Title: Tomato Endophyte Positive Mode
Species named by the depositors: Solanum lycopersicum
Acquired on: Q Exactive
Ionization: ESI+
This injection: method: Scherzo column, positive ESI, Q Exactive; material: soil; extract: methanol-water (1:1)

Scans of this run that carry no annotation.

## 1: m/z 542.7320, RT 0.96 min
290.8474 18
206.8864 59
122.9248 100

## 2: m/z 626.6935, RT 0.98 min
290.8475 41
206.8864 59
122.9248 100

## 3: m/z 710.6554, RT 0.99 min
290.8475 53
206.8864 58
122.9248 100

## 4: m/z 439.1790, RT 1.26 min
277.0896 100
231.0844 41

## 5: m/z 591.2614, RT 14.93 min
591.2610 100
531.2407 19
487.2498 13
406.6355 3
130.5844 3
118.4567 3
90.5880 3
